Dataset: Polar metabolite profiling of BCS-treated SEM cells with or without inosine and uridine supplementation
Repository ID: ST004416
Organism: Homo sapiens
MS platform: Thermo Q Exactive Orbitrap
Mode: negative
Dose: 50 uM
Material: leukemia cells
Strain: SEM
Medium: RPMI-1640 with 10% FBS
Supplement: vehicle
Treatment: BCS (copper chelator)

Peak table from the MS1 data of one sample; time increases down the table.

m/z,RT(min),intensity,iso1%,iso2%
124.053,1.74,3.2e4,-,-
867.522,1.76,2.7e5,-,-
85.004,1.76,1.9e5,-,-
913.584,1.76,1.8e5,-,-
907.536,1.76,8.7e4,-,-
865.508,1.78,5.2e5,57,-
837.553,1.78,3.5e5,-,-
819.522,1.78,2.8e5,49,-
534.303,1.78,2.5e5,-,-
909.554,1.78,1.9e5,-,-
773.539,1.78,1.4e5,-,-
463.265,1.78,1.2e5,-,-
745.505,1.78,1.1e5,-,-
791.552,1.78,9.4e4,-,-
456.274,1.78,7.8e4,-,-
881.523,1.78,7.7e4,-,-
769.507,1.78,7.6e4,-,-
98.174,1.78,5.9e4,-,-
738.510,1.80,1.9e5,-,-
896.607,1.80,1.6e5,-,-
858.527,1.80,1.5e5,-,-
273.127,1.80,1.5e5,-,-
269.212,1.80,1.3e5,-,-
883.539,1.82,1.5e6,63,-
654.304,1.82,1.4e6,30,-
484.305,1.82,8.0e5,-,-
274.003,1.82,6.1e5,-,-
530.036,1.82,4.4e5,-,-
473.282,1.82,4.2e5,-,-
353.200,1.82,2.8e5,-,-
864.574,1.82,2.4e5,-,-
810.532,1.84,6.1e5,-,-
152.986,1.84,5.4e5,-,-
747.521,1.86,5.4e5,-,-
109.042,1.86,5.1e5,-,-
378.808,1.88,8.8e5,-,-
438.991,1.88,7.0e5,-,-
76.970,1.88,4.6e5,-,-
268.983,1.88,4.1e5,-,-
309.174,1.88,3.9e5,-,-
284.260,1.88,3.8e5,-,-
848.606,1.89,1.3e6,-,-
792.543,1.89,1.2e6,44,-
265.148,1.89,1.1e6,-,-
735.175,1.89,1.0e6,-,-
818.558,1.89,9.9e5,37,-
870.591,1.89,9.9e5,-,-
764.528,1.89,9.6e5,-,-
834.532,1.89,8.4e5,62,-
861.555,1.89,7.8e5,46,-
869.579,1.89,6.7e5,-,-
722.516,1.89,6.5e5,-,-
751.551,1.89,5.4e5,-,-
129.021,1.89,5.3e5,-,-
787.536,1.89,4.4e5,-,-
911.569,1.89,4.0e5,-,-
106.996,1.89,3.4e5,-,-
98.398,1.89,2.8e5,-,-
151.982,1.91,1.4e6,-,-
251.096,1.91,1.1e6,-,-
482.254,1.91,1.0e6,-,-
748.531,1.91,6.8e5,-,-
423.052,1.91,5.7e5,-,-
842.561,1.93,7.0e5,-,-
108.004,1.93,6.4e5,-,-
381.027,1.93,5.4e5,-,-
154.996,1.93,5.3e5,-,-
269.248,1.95,1.3e6,-,-
228.023,1.95,1.2e6,-,-
94.226,1.95,1.2e6,-,-
150.016,1.95,7.8e5,-,-
241.218,1.95,7.5e5,-,-
863.570,1.95,6.9e5,-,-
182.029,1.95,6.2e5,-,-
248.080,1.97,1.5e6,-,-
290.990,1.97,1.2e6,-,-
153.993,1.97,1.2e6,-,-
379.205,1.97,1.2e6,-,-
308.990,1.97,8.4e5,-,-
528.272,1.97,6.8e5,-,-
838.565,1.97,6.7e5,-,-
750.196,1.97,4.7e5,-,-
138.987,1.97,4.3e5,-,-
382.998,1.99,1.4e6,-,-
423.230,1.99,1.3e6,-,-
786.533,1.99,7.8e5,-,-
229.986,1.99,7.6e5,-,-
378.960,1.99,7.5e5,-,-
106.996,1.99,7.1e5,-,-
844.573,1.99,5.5e5,-,-
154.964,1.99,5.0e5,-,-
94.995,1.99,4.4e5,-,-
426.987,2.01,1.2e6,-,-
154.986,2.01,9.5e5,-,-
227.017,2.01,7.7e5,-,-
868.575,2.01,7.4e5,-,-
94.335,2.01,5.1e5,-,-
105.752,2.03,1.6e6,-,-
749.192,2.03,1.3e6,-,-
94.753,2.03,1.3e6,-,-
